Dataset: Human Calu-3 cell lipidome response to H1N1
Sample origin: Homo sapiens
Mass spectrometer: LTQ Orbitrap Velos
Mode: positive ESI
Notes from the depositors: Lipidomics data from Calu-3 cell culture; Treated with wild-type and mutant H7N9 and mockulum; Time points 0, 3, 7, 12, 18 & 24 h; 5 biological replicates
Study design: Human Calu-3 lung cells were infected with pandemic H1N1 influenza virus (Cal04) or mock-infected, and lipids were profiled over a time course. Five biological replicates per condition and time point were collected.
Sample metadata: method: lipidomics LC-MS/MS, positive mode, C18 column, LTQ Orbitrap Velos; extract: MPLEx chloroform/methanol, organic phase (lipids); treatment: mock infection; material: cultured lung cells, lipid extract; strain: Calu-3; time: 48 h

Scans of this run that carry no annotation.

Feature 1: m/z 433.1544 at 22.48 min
{"peaks": [[98.984, 100], [377.091, 31], [433.153, 29], [210.950, 28], [208.953, 23], [321.028, 11], [244.997, 6], [322.915, 4], [320.919, 4], [212.947, 3]]}

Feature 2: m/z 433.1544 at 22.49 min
{"peaks": [[377.059, 100], [320.864, 71], [322.866, 49], [318.901, 8], [415.361, 7], [208.887, 5], [210.931, 5]]}

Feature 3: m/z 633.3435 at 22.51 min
{"peaks": [[614.937, 100], [577.251, 70], [456.020, 28], [570.435, 26], [615.793, 25], [559.648, 24], [275.193, 22], [605.819, 21], [294.355, 20], [314.343, 20], [467.883, 20], [562.413, 19], [624.109, 19], [353.142, 19], [531.528, 19], [239.285, 17], [247.195, 17], [455.316, 16], [340.346, 16], [603.195, 16], [278.897, 15], [590.990, 15], [470.919, 14], [313.055, 13], [475.207, 12], [573.023, 12], [578.435, 12], [414.209, 12]]}

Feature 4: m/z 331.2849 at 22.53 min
{"peaks": [[313.221, 100], [271.201, 58], [255.014, 56], [193.139, 44], [285.237, 30], [257.251, 27], [177.015, 26], [303.294, 24], [253.904, 18], [135.007, 18], [233.275, 14], [203.095, 13], [191.852, 12], [102.079, 12], [286.179, 9], [175.228, 9], [253.016, 8], [186.806, 7], [247.283, 7], [150.017, 7], [288.011, 7], [325.037, 7], [165.026, 6], [136.088, 5], [221.141, 5], [98.917, 4], [263.141, 3]]}

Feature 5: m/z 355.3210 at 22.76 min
{"peaks": [[267.032, 100], [337.295, 39], [295.152, 34], [338.313, 16], [296.018, 12], [109.128, 12], [268.061, 9], [285.100, 7], [245.173, 6], [339.315, 5], [127.035, 4], [194.210, 4], [286.087, 3], [299.113, 3]]}

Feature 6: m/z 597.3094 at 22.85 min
{"peaks": [[579.415, 100], [387.299, 60], [562.039, 45], [540.254, 40], [541.367, 36], [197.063, 35], [556.155, 33], [239.118, 30], [517.284, 27], [415.284, 25], [537.715, 23], [554.094, 23], [538.883, 22], [331.127, 22], [534.274, 22], [491.383, 21], [536.223, 20], [319.317, 19], [580.702, 19], [569.594, 19], [344.797, 17], [512.921, 17], [263.178, 16], [295.126, 16], [276.222, 14], [427.044, 14], [269.936, 14], [549.412, 13]]}

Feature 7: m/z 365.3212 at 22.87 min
{"peaks": [[255.200, 100], [309.286, 60], [201.124, 60], [269.280, 55], [283.174, 48], [213.158, 45], [203.138, 35], [241.230, 32], [253.224, 32], [187.129, 31], [281.265, 31], [295.291, 30], [189.173, 29], [159.084, 28], [229.183, 28], [227.214, 26], [215.217, 25], [161.176, 25], [239.200, 23], [267.237, 23], [323.264, 21], [231.223, 20], [199.223, 19], [175.079, 16], [191.189, 16], [177.164, 14], [217.207, 12], [243.278, 12]]}

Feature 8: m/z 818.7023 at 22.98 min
{"peaks": [[800.589, 100], [633.642, 66], [801.598, 51], [758.448, 15], [660.526, 14], [759.609, 13], [775.848, 12], [184.070, 10], [600.385, 9], [731.571, 8], [809.286, 8], [537.307, 8], [783.662, 7], [686.495, 7], [492.307, 7], [599.322, 7], [782.720, 6], [309.344, 6], [491.493, 6], [788.557, 6], [439.314, 5], [619.288, 5], [451.192, 5], [494.451, 5], [802.895, 5], [792.868, 5], [747.000, 5], [733.337, 5]]}

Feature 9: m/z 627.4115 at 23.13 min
{"peaks": [[219.174, 100], [450.977, 39], [366.882, 8], [304.943, 6], [348.873, 6], [622.883, 6], [283.268, 6], [112.041, 5], [317.084, 5]]}

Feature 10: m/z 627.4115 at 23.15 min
{"peaks": [[341.335, 100], [609.316, 85], [579.160, 29], [585.197, 24], [599.351, 19], [543.034, 17], [604.099, 17], [204.186, 16], [583.526, 15], [617.920, 15], [455.257, 14], [399.114, 14], [611.177, 13], [369.191, 13], [544.360, 12], [619.676, 12], [591.198, 12], [610.059, 11], [537.277, 11], [598.383, 11], [540.943, 11], [554.950, 10], [535.711, 10], [524.394, 10], [571.168, 9], [299.122, 9], [352.124, 9], [529.415, 8]]}

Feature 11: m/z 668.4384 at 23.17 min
{"peaks": [[613.340, 100], [650.206, 60], [623.257, 38], [621.830, 23], [512.372, 20], [659.559, 19], [638.408, 18], [529.086, 17], [584.317, 16], [611.367, 15], [532.852, 14], [636.329, 12], [645.102, 10], [607.183, 10], [612.168, 10], [528.189, 9], [652.008, 9], [427.240, 9], [588.891, 9], [430.918, 9], [522.365, 9], [369.204, 8], [595.011, 8], [651.073, 8], [290.053, 8], [483.856, 8], [625.102, 7], [238.198, 7]]}

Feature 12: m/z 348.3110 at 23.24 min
{"peaks": [[151.092, 100], [288.271, 84], [330.247, 78], [290.057, 74], [132.996, 54], [339.283, 51], [136.076, 50], [258.121, 41], [193.013, 33], [285.347, 32], [312.026, 31], [275.092, 28], [232.269, 26], [240.193, 22], [246.113, 20], [223.010, 19], [303.208, 18], [306.180, 16], [117.018, 13], [262.915, 12], [346.410, 9]]}

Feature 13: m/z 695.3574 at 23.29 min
{"peaks": [[676.925, 100], [677.922, 76], [686.552, 55], [650.882, 51], [550.300, 44], [433.105, 40], [631.224, 38], [533.208, 34], [599.896, 34], [663.397, 33], [439.224, 31], [610.443, 29], [539.349, 29], [516.970, 29], [672.201, 27], [639.496, 26], [637.153, 25], [651.977, 24], [609.555, 24], [634.798, 24], [647.035, 24], [479.362, 24], [184.134, 24], [507.445, 23], [567.337, 23], [623.282, 22], [680.296, 21], [511.530, 20]]}

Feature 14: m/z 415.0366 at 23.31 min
{"peaks": [[326.951, 100], [397.347, 23], [396.442, 22], [351.398, 21], [327.862, 10], [406.331, 6], [399.030, 6], [340.223, 5], [379.257, 4], [363.987, 4], [371.331, 4], [325.303, 4], [273.946, 3], [344.993, 3], [355.382, 3]]}

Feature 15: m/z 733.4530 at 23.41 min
{"peaks": [[733.449, 100], [715.471, 28], [184.002, 20], [604.300, 13], [714.563, 12], [697.044, 12], [677.448, 10], [716.461, 10], [548.287, 7], [618.868, 6], [515.414, 6], [622.379, 5], [689.490, 5], [494.183, 5], [614.135, 4], [684.574, 4], [648.233, 4], [542.995, 4], [415.104, 4], [367.368, 4], [467.158, 4], [477.085, 4], [633.498, 4], [547.587, 4], [556.876, 4], [577.411, 4], [673.092, 4], [568.847, 3]]}

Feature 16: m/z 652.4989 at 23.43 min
{"peaks": [[635.457, 100], [309.260, 27], [634.267, 12], [597.504, 6], [412.251, 4]]}

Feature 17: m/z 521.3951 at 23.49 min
{"peaks": [[503.304, 100], [461.215, 52], [327.165, 38], [504.294, 34], [283.086, 28], [309.177, 15], [505.026, 14], [512.754, 13], [313.095, 13], [463.262, 13], [462.207, 10], [465.260, 10], [295.192, 10], [399.355, 10], [401.221, 9], [414.990, 8], [395.187, 8], [445.485, 8], [443.244, 8], [485.469, 8], [207.103, 8], [417.463, 7], [484.866, 7], [475.333, 6], [247.102, 6], [447.346, 6], [494.051, 6], [117.110, 6]]}

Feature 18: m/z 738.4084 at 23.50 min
{"peaks": [[738.408, 100], [548.271, 44], [547.260, 30], [546.257, 12], [213.125, 5], [532.277, 3], [549.275, 2], [708.330, 2], [184.073, 2]]}

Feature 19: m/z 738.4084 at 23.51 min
{"peaks": [[738.400, 100], [548.240, 42], [547.237, 19], [546.249, 10], [532.283, 3], [682.442, 2], [719.820, 1], [549.194, 1]]}

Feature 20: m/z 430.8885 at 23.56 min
{"peaks": [[320.893, 100], [318.915, 53], [208.889, 11], [311.333, 6], [210.993, 5], [413.291, 5]]}

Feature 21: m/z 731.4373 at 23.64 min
{"peaks": [[671.446, 100], [713.120, 83], [713.783, 58], [475.199, 44], [611.142, 32], [714.490, 29], [673.080, 25], [643.323, 24], [672.197, 21], [687.273, 19], [567.005, 19], [686.255, 19], [598.510, 18], [343.309, 17], [694.638, 17], [479.311, 15], [216.127, 14], [676.907, 13], [517.786, 12], [653.045, 12], [693.229, 12], [619.175, 11], [675.408, 11], [706.689, 10], [637.539, 10], [489.171, 9], [562.528, 9], [577.638, 9]]}

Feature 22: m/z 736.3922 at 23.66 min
{"peaks": [[546.257, 100], [736.393, 22], [356.122, 18], [184.073, 15], [547.259, 10], [213.125, 9], [100.112, 3]]}

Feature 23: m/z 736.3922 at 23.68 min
{"peaks": [[546.347, 100], [717.628, 11], [719.408, 10], [675.787, 6], [718.495, 5], [184.085, 5], [549.839, 4], [547.213, 4]]}

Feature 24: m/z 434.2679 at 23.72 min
{"peaks": [[178.027, 100], [162.009, 79], [179.035, 42], [137.001, 36], [163.004, 18], [138.993, 7], [120.982, 7]]}

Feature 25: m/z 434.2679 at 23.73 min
{"peaks": [[177.947, 100], [161.920, 27], [136.913, 16], [178.956, 11], [322.922, 6], [321.879, 4], [323.909, 4]]}

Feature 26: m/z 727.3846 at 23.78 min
{"peaks": [[667.532, 100], [709.431, 39], [668.356, 18], [669.381, 17], [445.254, 17], [674.853, 15], [708.468, 13], [690.373, 13], [608.379, 13], [699.445, 10], [681.245, 9], [527.437, 9], [710.677, 8], [609.365, 8], [666.626, 8], [393.042, 8], [470.145, 7], [526.593, 6], [542.389, 6], [545.297, 6], [377.293, 6], [553.456, 6], [471.191, 6], [596.303, 6], [413.794, 6], [700.594, 6], [627.484, 5], [473.200, 5]]}

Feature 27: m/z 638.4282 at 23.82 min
{"peaks": [[583.248, 100], [527.185, 30], [582.239, 19], [380.318, 13], [526.181, 12], [602.350, 11], [395.092, 8], [394.083, 6], [613.825, 5], [343.864, 5], [298.051, 5], [580.804, 5], [412.868, 5], [127.058, 5], [113.020, 5], [260.154, 5], [260.187, 4]]}

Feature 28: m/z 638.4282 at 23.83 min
{"peaks": [[583.284, 100], [582.401, 14], [380.395, 7], [621.359, 7]]}

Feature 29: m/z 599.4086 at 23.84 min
{"peaks": [[220.177, 100], [219.174, 92], [221.181, 37], [344.152, 7], [343.149, 6]]}

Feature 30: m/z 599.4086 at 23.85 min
{"peaks": [[475.477, 100], [581.189, 77], [543.158, 74], [571.759, 31], [311.360, 23], [344.174, 22], [343.166, 20], [593.078, 19], [515.380, 16], [595.041, 16], [584.182, 15], [581.841, 15], [382.315, 15], [476.502, 12], [582.513, 12], [257.925, 12], [462.857, 12], [540.526, 10], [331.288, 10], [401.436, 10], [509.018, 9], [325.746, 8], [523.404, 8], [353.232, 7], [526.169, 7], [517.111, 7], [554.484, 7], [562.977, 6]]}

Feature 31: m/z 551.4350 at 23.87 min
{"peaks": [[295.161, 100], [313.287, 4], [495.417, 4]]}

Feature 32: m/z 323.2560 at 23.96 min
{"peaks": [[320.847, 100], [305.185, 100], [319.119, 46], [83.085, 37], [295.081, 33], [141.167, 31], [219.087, 29], [245.162, 22], [268.287, 18], [210.925, 16], [152.968, 13], [264.770, 8]]}

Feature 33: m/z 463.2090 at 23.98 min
{"peaks": [[461.171, 100], [445.345, 25], [446.209, 8], [460.326, 8], [459.302, 7], [443.206, 7], [444.319, 7], [235.259, 4], [212.214, 3], [405.319, 3]]}

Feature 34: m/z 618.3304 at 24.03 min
{"peaks": [[563.957, 100], [255.197, 85], [582.708, 70], [276.187, 47], [488.508, 44], [450.234, 41], [597.409, 41], [400.455, 36], [531.185, 30], [341.065, 27], [559.556, 26], [586.500, 26], [561.810, 15], [471.480, 10]]}

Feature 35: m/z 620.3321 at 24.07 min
{"peaks": [[602.203, 100], [577.060, 75], [282.035, 71], [562.471, 62], [208.004, 49], [564.135, 36], [407.426, 33], [454.474, 33], [410.139, 13]]}

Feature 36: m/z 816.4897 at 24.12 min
{"peaks": [[798.654, 100], [184.088, 41], [757.594, 40], [631.675, 37], [799.650, 22], [784.426, 20], [760.259, 18], [780.360, 18], [713.558, 18], [598.360, 14], [728.865, 12], [559.845, 12], [758.458, 11], [786.624, 11], [789.218, 11], [756.419, 9], [782.747, 9], [541.302, 9], [778.567, 9], [580.426, 8], [772.486, 7], [539.343, 7], [599.393, 7], [538.271, 7], [754.453, 7], [807.091, 7], [518.741, 6], [738.644, 6]]}

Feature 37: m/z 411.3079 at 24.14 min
{"peaks": [[393.259, 100], [369.129, 66], [402.667, 34], [394.039, 34], [228.893, 25], [391.159, 23], [370.079, 21], [367.251, 15], [395.087, 12], [376.195, 11], [353.237, 11], [409.151, 10], [165.090, 10], [211.223, 10], [216.905, 10], [213.115, 10], [351.268, 9], [383.276, 9], [354.060, 8], [398.076, 8], [293.256, 7], [299.118, 7], [124.094, 6], [370.969, 6], [313.034, 6], [365.909, 6], [320.144, 5], [175.107, 5]]}

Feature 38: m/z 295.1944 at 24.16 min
{"peaks": [[277.208, 100], [217.021, 45], [239.204, 34], [233.180, 22], [127.017, 18], [165.103, 17], [221.095, 14], [263.211, 14], [259.235, 13], [171.069, 11], [252.247, 10], [133.043, 9], [167.207, 8], [184.136, 7], [278.196, 7], [280.953, 7], [237.113, 7], [237.951, 6], [253.281, 6], [213.141, 5], [219.275, 5], [248.785, 4]]}

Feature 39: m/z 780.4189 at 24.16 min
{"peaks": [[720.398, 100], [780.418, 69], [562.251, 23], [530.262, 18], [544.241, 12], [191.143, 11], [559.264, 11], [200.080, 10], [213.125, 10], [219.174, 9], [340.090, 8], [242.078, 7], [184.073, 4], [752.421, 3]]}

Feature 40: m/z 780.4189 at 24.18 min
{"peaks": [[720.409, 100], [562.228, 31], [544.258, 20], [721.471, 6], [724.434, 6], [559.261, 6], [752.454, 4], [340.035, 3]]}

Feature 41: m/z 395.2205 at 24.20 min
{"peaks": [[377.169, 100], [378.065, 25], [163.150, 9], [336.294, 9], [352.994, 9], [354.361, 8], [111.024, 8], [349.357, 7], [250.003, 7], [383.271, 6], [367.332, 6], [393.086, 5], [338.410, 4], [347.407, 4], [375.374, 3], [235.281, 3]]}

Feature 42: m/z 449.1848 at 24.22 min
{"peaks": [[393.125, 100], [243.014, 28], [431.166, 16], [285.093, 11], [417.243, 7], [229.065, 6], [394.189, 4], [419.248, 3]]}

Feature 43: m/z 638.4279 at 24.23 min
{"peaks": [[582.244, 100], [526.181, 37], [525.176, 13], [581.237, 13], [393.084, 9], [354.190, 7], [394.087, 7], [337.025, 6], [184.073, 5], [469.115, 4], [338.029, 3]]}

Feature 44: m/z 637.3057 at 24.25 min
{"peaks": [[581.241, 100], [525.179, 28], [637.298, 19], [393.086, 8], [184.073, 4], [353.188, 3]]}

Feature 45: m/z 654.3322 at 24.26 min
{"peaks": [[398.092, 100], [610.459, 66], [397.240, 64], [552.430, 47], [466.326, 37], [636.662, 35], [622.462, 32], [612.286, 30], [608.387, 29], [554.849, 27], [387.124, 24], [618.334, 24], [624.981, 23], [417.310, 23], [439.359, 21], [627.127, 20], [613.067, 20], [637.774, 18], [513.584, 18], [526.526, 18], [465.422, 17], [594.395, 16], [399.206, 15], [294.860, 15], [327.343, 14], [598.428, 13], [228.194, 12], [520.549, 12]]}

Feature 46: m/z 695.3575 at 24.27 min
{"peaks": [[506.351, 100], [184.072, 69], [438.218, 33], [437.214, 30], [211.093, 26], [505.348, 23], [507.352, 16], [310.273, 12], [145.074, 12], [484.557, 12], [217.134, 11], [421.913, 11], [655.281, 10], [281.719, 10], [265.149, 10], [223.071, 10], [278.127, 10], [97.915, 10], [154.918, 9]]}

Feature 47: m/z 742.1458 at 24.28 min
{"peaks": [[184.073, 100], [219.174, 28], [220.177, 19], [171.138, 18], [227.200, 12], [146.982, 11], [306.069, 8], [228.203, 7], [172.141, 7], [602.358, 5], [109.065, 5], [523.340, 4], [573.075, 4], [303.166, 3], [124.999, 3]]}

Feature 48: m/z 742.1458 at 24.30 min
{"peaks": [[682.583, 100], [723.609, 51], [724.568, 47], [659.443, 41], [681.615, 34], [524.290, 31], [643.582, 28], [523.250, 27], [171.178, 25], [227.251, 21], [219.165, 19], [683.716, 15], [697.394, 14], [228.149, 13], [698.428, 13], [522.299, 11], [221.106, 10], [657.053, 10], [670.070, 9], [457.410, 8], [733.121, 8], [732.268, 7], [685.331, 6], [679.605, 6], [428.143, 6], [663.367, 6], [491.443, 5], [625.689, 5]]}

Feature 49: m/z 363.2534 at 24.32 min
{"peaks": [[247.003, 100], [363.250, 70], [265.106, 35], [99.087, 32], [345.194, 32], [149.020, 17], [307.100, 7], [303.057, 6], [317.177, 5], [321.310, 5], [279.171, 4], [304.998, 4], [233.090, 4], [251.071, 3], [346.093, 3], [281.124, 3]]}

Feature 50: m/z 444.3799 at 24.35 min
{"peaks": [[426.298, 100], [427.335, 77], [437.346, 41], [371.421, 33], [436.464, 33], [355.899, 31], [235.118, 29], [297.297, 28], [309.194, 26], [280.302, 25], [361.906, 23], [383.672, 20], [135.851, 18], [326.347, 15], [416.279, 15], [312.219, 15], [191.952, 15], [275.040, 14], [355.073, 14], [359.192, 14], [214.926, 13], [283.121, 11], [193.246, 11], [317.779, 11], [396.397, 11], [285.270, 11], [339.223, 10], [389.212, 10]]}

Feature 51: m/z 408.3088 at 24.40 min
{"peaks": [[221.113, 100], [250.197, 77], [408.314, 75], [266.170, 71], [406.397, 39], [249.171, 39], [362.358, 31], [220.196, 27], [222.114, 26], [377.181, 14], [248.221, 12], [390.060, 9], [331.241, 8], [267.180, 8], [295.020, 8], [391.338, 6], [365.874, 5], [344.398, 5], [218.230, 4], [349.221, 4], [121.146, 4], [233.214, 4], [364.284, 4], [276.035, 3], [296.321, 3]]}
